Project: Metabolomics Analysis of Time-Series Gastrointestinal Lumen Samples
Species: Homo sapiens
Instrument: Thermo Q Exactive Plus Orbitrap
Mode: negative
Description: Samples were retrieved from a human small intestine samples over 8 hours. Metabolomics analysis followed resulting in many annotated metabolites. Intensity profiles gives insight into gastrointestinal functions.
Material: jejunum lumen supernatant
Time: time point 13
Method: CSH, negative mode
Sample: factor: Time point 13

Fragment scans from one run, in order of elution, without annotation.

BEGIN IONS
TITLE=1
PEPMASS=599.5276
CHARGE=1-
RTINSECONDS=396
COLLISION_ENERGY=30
70.2390 86
91.1587 79
104.2657 78
313.2419 100
353.2568 86
END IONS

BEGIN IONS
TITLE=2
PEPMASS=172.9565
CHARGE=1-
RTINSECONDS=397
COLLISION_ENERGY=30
154.9458 100
172.9565 21
END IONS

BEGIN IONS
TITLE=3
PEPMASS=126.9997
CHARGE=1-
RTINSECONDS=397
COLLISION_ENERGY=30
71.8916 82
90.1452 100
104.9019 89
115.2906 97
END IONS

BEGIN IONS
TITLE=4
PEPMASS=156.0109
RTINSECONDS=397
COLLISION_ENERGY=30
78.9717 3
79.9796 2
92.0490 46
156.0109 100
END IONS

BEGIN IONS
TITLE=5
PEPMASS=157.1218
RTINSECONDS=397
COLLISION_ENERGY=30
75.0073 3
93.0525 6
98.9376 17
100.0472 3
113.0954 4
113.9247 70
157.1218 100
END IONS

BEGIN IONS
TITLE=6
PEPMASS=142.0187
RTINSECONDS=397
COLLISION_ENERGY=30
77.8958 98
92.6322 82
99.5293 100
105.2556 98
END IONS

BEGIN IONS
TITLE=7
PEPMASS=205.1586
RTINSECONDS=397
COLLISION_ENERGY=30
140.1199 1
201.2208 3
205.1586 100
END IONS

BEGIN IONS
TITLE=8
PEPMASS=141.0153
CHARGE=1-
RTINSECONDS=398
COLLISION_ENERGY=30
72.0881 78
74.0219 99
74.9256 81
77.0059 87
78.9693 78
80.9217 86
95.0368 84
95.9454 93
106.9090 82
109.8943 85
121.9565 100
123.9195 86
125.0199 82
130.9190 78
END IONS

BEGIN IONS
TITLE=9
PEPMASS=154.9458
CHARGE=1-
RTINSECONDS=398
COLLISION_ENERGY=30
72.9914 6
103.0789 1
117.1035 1
125.8493 1
154.9459 100
END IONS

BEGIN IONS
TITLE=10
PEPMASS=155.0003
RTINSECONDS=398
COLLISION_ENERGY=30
72.9914 100
84.8023 26
122.3074 25
END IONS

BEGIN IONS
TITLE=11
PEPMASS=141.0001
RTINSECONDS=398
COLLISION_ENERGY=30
70.1020 95
72.0054 92
73.9936 82
89.9651 96
92.0719 98
112.0638 100
112.8393 85
117.8622 87
120.8715 88
123.0123 83
126.0375 85
126.9080 86
133.9621 93
138.8847 91
END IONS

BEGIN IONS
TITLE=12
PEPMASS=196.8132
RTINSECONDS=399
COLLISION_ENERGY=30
70.2348 49
83.2850 56
90.1849 55
121.2388 51
126.9207 49
154.9456 100
176.9285 67
END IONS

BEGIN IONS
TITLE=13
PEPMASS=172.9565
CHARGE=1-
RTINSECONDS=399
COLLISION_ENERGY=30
154.9458 100
172.9565 20
END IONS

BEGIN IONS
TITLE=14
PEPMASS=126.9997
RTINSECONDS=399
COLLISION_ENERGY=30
99.6711 100
END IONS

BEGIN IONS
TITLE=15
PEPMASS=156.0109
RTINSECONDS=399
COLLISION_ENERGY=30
79.9794 3
92.0490 47
156.0109 100
END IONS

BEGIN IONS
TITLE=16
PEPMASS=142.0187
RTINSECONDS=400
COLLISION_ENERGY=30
84.0654 100
100.1213 95
126.9759 97
END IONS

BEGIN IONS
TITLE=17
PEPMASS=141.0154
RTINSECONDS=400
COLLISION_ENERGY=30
79.1856 100
100.1018 94
117.1533 99
127.1803 97
END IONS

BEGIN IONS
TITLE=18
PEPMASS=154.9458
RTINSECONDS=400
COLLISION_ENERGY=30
72.9912 6
89.4939 1
112.6157 1
134.9733 1
154.9458 100
END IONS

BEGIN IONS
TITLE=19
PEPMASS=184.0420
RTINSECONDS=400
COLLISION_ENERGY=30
76.9684 4
94.9788 4
166.0317 10
184.0421 100
END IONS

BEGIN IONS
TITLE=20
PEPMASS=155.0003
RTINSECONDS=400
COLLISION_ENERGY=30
72.9914 100
100.8547 19
END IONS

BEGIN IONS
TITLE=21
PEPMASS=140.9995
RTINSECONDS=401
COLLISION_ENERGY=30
72.7726 92
94.7302 94
114.6737 94
132.2936 100
END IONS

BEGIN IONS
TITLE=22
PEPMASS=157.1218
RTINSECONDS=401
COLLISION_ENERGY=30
75.0070 9
89.0227 3
93.0521 5
98.9373 16
113.0963 3
113.9246 63
157.1218 100
END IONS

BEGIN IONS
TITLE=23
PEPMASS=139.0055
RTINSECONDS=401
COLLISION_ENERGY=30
73.6520 4
78.3641 4
82.1187 5
86.5907 5
93.3743 4
96.9585 100
97.8007 5
126.3637 4
139.0056 31
END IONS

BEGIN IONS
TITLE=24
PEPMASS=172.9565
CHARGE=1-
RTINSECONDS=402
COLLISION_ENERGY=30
154.9458 100
172.9565 20
END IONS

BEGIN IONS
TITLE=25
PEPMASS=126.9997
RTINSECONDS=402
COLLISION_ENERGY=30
76.4400 100
END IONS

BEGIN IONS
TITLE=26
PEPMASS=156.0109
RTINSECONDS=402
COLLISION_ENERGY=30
78.9719 3
79.9795 4
92.0489 49
156.0109 100
END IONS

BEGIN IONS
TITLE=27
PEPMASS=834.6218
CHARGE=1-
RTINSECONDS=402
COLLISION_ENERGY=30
203.0589 16
394.7679 15
606.3847 13
618.5816 26
738.9196 14
784.1202 13
798.6462 100
834.6219 53
END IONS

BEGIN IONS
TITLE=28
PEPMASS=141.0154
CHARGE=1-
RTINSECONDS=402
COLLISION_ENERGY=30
74.9394 93
134.0035 93
134.9283 100
END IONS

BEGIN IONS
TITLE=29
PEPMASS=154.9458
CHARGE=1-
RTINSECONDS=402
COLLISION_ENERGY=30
72.9914 5
74.7089 1
154.9458 100
END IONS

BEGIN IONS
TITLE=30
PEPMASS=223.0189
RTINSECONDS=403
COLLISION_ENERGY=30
99.0048 4
115.0470 4
120.8887 4
141.0153 100
203.0688 6
END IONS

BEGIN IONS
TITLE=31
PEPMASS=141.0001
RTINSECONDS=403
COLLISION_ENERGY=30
125.3843 92
133.6533 94
139.3596 100
END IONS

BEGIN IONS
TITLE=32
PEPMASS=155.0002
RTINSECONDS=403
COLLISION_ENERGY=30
72.9824 20
72.9915 100
END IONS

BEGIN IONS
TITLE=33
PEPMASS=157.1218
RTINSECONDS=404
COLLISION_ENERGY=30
75.0070 9
93.0521 9
98.9374 15
113.9246 70
157.1219 100
END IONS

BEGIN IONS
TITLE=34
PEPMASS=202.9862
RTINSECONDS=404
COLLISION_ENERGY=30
121.0278 7
160.9753 54
174.9912 100
202.9869 30
END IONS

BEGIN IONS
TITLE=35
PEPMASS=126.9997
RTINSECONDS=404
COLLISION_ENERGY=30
74.6133 67
79.7393 76
80.1538 75
83.0714 100
END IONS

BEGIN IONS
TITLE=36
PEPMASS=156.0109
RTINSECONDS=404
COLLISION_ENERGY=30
79.9797 3
92.0489 46
156.0110 100
END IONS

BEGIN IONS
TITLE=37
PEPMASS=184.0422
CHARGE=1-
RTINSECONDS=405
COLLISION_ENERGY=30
76.9684 2
94.9791 2
166.0317 10
166.7980 2
184.0422 100
END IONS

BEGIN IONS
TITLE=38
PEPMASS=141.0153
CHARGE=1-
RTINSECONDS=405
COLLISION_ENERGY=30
83.4856 90
112.4832 100
END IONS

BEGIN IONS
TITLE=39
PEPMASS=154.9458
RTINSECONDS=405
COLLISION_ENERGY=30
70.9115 1
72.9915 6
78.9296 1
154.9458 100
END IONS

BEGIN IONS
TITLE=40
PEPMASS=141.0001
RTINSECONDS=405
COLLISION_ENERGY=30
98.4674 100
127.5262 97
133.1349 92
END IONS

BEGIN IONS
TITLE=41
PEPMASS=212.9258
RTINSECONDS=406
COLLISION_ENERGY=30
92.0490 16
93.0523 20
136.0421 14
137.0453 8
140.9998 16
142.0033 19
147.0995 48
148.1116 7
149.1151 100
156.0109 10
157.0140 13
END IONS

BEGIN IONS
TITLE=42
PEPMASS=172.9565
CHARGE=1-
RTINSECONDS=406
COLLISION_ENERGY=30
154.9458 100
172.9564 19
END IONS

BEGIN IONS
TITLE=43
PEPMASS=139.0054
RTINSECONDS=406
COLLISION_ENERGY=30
96.9585 100
139.0052 26
END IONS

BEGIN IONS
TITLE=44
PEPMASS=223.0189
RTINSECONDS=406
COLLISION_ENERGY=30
117.7681 4
131.5729 4
141.0153 100
200.5444 4
203.0637 5
END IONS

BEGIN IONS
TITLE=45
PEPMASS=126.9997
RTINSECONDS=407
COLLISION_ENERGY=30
91.8484 95
92.2662 100
121.5232 98
END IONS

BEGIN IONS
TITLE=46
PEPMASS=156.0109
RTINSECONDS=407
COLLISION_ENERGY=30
79.9796 4
92.0490 48
156.0110 100
END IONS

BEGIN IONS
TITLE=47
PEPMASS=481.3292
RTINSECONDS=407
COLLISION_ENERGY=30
74.1182 66
147.0490 73
203.0784 100
215.3963 75
309.6310 78
347.8510 70
END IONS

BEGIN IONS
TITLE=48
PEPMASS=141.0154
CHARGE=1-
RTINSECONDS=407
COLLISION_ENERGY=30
88.3533 100
END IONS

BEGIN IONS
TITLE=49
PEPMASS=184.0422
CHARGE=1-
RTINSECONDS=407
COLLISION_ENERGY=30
76.9684 3
94.9788 3
166.0308 6
184.0421 100
END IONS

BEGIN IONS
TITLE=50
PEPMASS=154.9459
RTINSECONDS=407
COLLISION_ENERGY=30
72.9913 5
78.3196 1
154.9459 100
END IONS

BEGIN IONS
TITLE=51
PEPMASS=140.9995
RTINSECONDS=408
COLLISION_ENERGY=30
94.0435 92
103.9282 100
END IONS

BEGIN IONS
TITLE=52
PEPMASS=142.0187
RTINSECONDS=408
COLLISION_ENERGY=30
79.0789 73
88.3994 83
108.3992 100
116.4528 69
END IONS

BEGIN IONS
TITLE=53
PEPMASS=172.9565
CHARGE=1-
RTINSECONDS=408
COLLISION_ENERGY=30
154.9458 100
172.9564 19
END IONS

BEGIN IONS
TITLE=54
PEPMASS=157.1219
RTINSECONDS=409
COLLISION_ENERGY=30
75.0070 10
93.0522 5
98.9378 15
113.0960 4
113.9246 72
157.1219 100
END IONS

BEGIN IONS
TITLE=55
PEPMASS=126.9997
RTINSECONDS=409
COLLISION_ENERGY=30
112.3672 100
END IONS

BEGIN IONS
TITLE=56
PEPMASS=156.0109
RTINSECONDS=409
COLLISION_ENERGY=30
79.9795 3
92.0489 47
156.0109 100
END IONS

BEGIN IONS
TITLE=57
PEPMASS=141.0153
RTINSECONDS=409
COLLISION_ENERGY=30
107.3535 89
123.7573 91
137.1698 100
END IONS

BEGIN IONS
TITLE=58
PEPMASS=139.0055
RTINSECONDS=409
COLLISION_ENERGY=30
91.9438 5
96.9585 100
118.8716 6
139.0054 26
END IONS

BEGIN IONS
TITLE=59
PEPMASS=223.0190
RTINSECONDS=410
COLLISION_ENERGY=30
141.0153 100
141.0525 4
END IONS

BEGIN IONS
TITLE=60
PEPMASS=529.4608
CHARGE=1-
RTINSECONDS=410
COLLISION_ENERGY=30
267.2674 1
529.4607 100
END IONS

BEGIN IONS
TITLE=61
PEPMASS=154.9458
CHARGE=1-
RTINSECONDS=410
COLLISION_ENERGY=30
72.9914 6
99.2933 1
108.0005 1
111.5444 1
127.5849 1
130.6330 1
154.9458 100
END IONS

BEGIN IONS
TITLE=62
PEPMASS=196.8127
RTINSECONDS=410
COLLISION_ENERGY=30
74.9317 85
154.9456 94
176.9274 100
END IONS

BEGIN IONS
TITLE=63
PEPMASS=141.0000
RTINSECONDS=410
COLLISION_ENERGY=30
78.9688 80
90.6317 81
110.6221 90
112.3033 100
117.7139 91
END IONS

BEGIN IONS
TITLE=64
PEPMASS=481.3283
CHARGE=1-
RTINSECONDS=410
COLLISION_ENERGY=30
263.9691 86
290.1465 72
340.7528 61
391.2318 100
END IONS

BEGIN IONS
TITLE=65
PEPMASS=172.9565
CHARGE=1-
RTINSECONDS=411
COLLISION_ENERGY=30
154.9458 100
172.9564 20
END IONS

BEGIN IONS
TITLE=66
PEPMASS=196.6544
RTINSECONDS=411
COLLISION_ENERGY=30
87.8650 58
92.4104 54
97.5360 57
149.2346 59
154.9455 83
176.9278 100
END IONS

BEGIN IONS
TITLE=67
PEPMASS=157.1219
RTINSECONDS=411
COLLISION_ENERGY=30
75.0072 9
93.0523 5
96.9747 4
98.9376 14
113.9247 63
157.1220 100
END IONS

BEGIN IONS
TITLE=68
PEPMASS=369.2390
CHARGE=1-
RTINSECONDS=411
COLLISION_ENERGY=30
71.0481 59
126.9715 62
163.0637 61
201.2224 100
260.0651 71
266.1118 70
END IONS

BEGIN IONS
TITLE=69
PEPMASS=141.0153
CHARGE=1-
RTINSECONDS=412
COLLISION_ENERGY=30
75.0872 83
84.0812 70
86.9715 69
89.0646 68
104.8940 77
105.0694 72
106.8836 100
115.8681 71
118.0752 66
121.0154 66
124.9899 66
131.0766 77
134.8658 74
138.0685 67
END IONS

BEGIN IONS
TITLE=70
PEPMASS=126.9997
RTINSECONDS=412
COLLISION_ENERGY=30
118.0135 100
END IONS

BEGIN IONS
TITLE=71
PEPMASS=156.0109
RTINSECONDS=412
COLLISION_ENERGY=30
79.9795 2
92.0489 44
156.0109 100
END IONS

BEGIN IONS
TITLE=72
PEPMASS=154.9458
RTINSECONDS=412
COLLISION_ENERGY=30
72.9915 3
95.1113 1
154.9458 100
END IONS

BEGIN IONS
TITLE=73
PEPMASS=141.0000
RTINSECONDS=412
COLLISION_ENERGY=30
73.3193 100
105.5809 83
113.0969 85
114.4947 77
115.4858 83
132.8997 94
END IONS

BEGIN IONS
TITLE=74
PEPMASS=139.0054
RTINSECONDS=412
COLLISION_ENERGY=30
71.5000 5
84.1977 4
86.2803 4
87.2114 5
96.9585 100
139.0056 28
END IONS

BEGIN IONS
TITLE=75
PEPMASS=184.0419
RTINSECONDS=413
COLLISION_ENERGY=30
76.9685 6
91.9299 2
94.9790 2
166.0314 9
184.0421 100
END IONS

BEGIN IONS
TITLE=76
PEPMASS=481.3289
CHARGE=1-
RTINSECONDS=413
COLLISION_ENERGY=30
89.8429 56
201.5480 100
344.6401 71
398.7370 67
449.1937 61
END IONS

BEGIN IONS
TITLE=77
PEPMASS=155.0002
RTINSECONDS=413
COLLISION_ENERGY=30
71.2576 52
72.9915 100
77.2916 42
113.3605 60
140.8412 55
END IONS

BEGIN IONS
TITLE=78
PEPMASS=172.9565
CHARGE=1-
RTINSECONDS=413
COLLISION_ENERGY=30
154.9458 100
172.9564 20
END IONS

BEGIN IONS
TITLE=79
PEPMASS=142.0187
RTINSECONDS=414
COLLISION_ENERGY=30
72.9228 95
81.1796 89
85.2056 100
END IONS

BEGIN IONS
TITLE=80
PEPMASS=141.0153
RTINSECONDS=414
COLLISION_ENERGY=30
80.7486 80
80.9766 94
81.5059 98
137.5466 100
END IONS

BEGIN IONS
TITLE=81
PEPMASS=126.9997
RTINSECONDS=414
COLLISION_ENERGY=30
102.5506 100
122.8207 89
END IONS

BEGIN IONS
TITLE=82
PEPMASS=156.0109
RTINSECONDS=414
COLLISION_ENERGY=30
78.9716 2
79.9795 2
92.0490 45
156.0109 100
END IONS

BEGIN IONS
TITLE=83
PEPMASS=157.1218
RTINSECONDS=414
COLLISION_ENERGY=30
75.0073 5
92.0486 3
93.0520 7
98.9378 15
113.0960 3
113.9247 72
157.1219 100
END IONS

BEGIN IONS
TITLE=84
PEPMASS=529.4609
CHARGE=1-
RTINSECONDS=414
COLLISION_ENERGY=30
267.2681 1
529.4609 100
END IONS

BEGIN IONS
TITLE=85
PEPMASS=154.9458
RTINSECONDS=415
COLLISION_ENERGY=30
72.9914 6
101.5105 1
111.4354 1
154.9458 100
END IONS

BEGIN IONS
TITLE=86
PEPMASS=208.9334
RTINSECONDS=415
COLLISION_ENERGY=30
126.9996 100
172.9570 17
203.0662 17
END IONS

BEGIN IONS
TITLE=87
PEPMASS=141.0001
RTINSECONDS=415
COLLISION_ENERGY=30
87.7377 100
98.3028 95
103.8201 100
END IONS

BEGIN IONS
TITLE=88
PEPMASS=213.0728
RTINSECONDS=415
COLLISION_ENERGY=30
92.0490 15
93.0523 17
136.0422 14
137.0459 10
141.0000 14
142.0034 19
147.0995 45
148.1115 7
149.1151 100
156.0111 8
157.0144 12
END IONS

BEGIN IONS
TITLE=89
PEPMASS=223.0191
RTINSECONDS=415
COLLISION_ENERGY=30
141.0154 100
END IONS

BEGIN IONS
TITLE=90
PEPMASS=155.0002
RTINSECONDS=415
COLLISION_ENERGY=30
70.6962 26
72.9914 100
74.0630 20
130.6330 21
140.7521 22
END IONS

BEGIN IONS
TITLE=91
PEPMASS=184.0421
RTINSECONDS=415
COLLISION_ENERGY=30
76.9683 3
94.9787 3
166.0317 11
184.0421 100
END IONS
